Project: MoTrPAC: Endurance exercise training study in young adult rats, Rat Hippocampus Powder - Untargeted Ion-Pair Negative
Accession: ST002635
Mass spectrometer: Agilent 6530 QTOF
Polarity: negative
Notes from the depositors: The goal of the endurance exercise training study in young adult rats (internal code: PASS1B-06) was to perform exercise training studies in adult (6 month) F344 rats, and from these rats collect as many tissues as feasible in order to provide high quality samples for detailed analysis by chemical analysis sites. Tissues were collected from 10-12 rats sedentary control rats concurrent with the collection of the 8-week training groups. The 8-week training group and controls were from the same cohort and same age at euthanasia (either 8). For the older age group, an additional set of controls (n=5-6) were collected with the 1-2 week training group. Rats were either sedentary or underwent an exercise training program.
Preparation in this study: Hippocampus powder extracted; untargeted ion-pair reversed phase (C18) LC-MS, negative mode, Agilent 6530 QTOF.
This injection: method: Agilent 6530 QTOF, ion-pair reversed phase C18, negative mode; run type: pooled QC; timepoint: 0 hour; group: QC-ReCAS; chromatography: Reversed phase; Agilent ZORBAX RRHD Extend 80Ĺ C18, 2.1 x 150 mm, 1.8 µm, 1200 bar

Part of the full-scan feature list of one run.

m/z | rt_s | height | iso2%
813.581 | 1031 | 9.2e2 | -
820.560 | 1032 | 1.5e3 | -
864.573 | 1032 | 1.5e3 | -
956.638 | 1032 | 1.4e3 | -
904.534 | 1032 | 9.8e2 | -
901.571 | 1032 | 9.1e2 | -
942.586 | 1033 | 2.0e3 | -
860.556 | 1033 | 1.8e3 | -
833.564 | 1033 | 1.4e3 | -
598.969 | 1034 | 2.0e3 | -
876.545 | 1034 | 1.7e3 | -
749.570 | 1034 | 1.4e3 | -
858.562 | 1034 | 1.3e3 | -
464.292 | 1034 | 1.3e3 | -
734.556 | 1034 | 1.1e3 | -
899.534 | 1034 | 9.4e2 | -
924.575 | 1034 | 9.1e2 | -
751.544 | 1035 | 2.4e3 | -
768.487 | 1035 | 1.8e3 | -
817.516 | 1035 | 1.8e3 | -
856.500 | 1035 | 1.8e3 | -
851.532 | 1035 | 1.5e3 | -
492.344 | 1035 | 1.3e3 | -
738.523 | 1035 | 1.1e3 | -
604.918 | 1035 | 8.8e2 | -
821.565 | 1036 | 2.4e3 | -
912.583 | 1036 | 1.9e3 | -
684.396 | 1036 | 9.7e2 | -
906.537 | 1036 | 8.8e2 | -
843.560 | 1037 | 3.3e3 | -
747.611 | 1037 | 2.0e3 | -
472.346 | 1037 | 1.8e3 | -
805.568 | 1037 | 1.7e3 | -
912.626 | 1037 | 1.2e3 | -
897.613 | 1038 | 1.1e3 | -
310.972 | 1038 | 1.1e3 | -
562.930 | 1038 | 9.8e2 | -
820.634 | 1039 | 1.8e3 | -
820.548 | 1039 | 1.7e3 | -
743.629 | 1039 | 1.6e3 | -
914.591 | 1040 | 1.9e3 | -
878.559 | 1040 | 1.4e3 | -
858.575 | 1040 | 1.2e3 | -
928.540 | 1040 | 1.0e3 | -
920.521 | 1041 | 1.2e3 | -
713.627 | 1041 | 1.2e3 | -
908.603 | 1042 | 2.6e3 | -
786.535 | 1042 | 1.2e3 | -
960.592 | 1042 | 9.6e2 | -
911.582 | 1043 | 3.1e3 | -
859.549 | 1044 | 2.9e3 | -
551.032 | 1044 | 2.5e3 | -
856.570 | 1044 | 2.0e3 | -
461.284 | 1044 | 1.1e3 | -
568.330 | 1044 | 9.3e2 | -
980.540 | 1044 | 9.0e2 | -
892.596 | 1045 | 3.1e3 | -
839.489 | 1045 | 2.8e3 | -
382.259 | 1045 | 1.1e3 | -
834.570 | 1045 | 1.0e3 | -
838.546 | 1045 | 9.4e2 | -
880.573 | 1046 | 2.5e3 | -
814.535 | 1046 | 1.9e3 | -
851.643 | 1047 | 9.2e2 | -
335.296 | 1048 | 2.2e3 | -
402.297 | 1048 | 1.4e3 | -
681.606 | 1048 | 1.1e3 | -
766.546 | 1049 | 3.1e3 | -
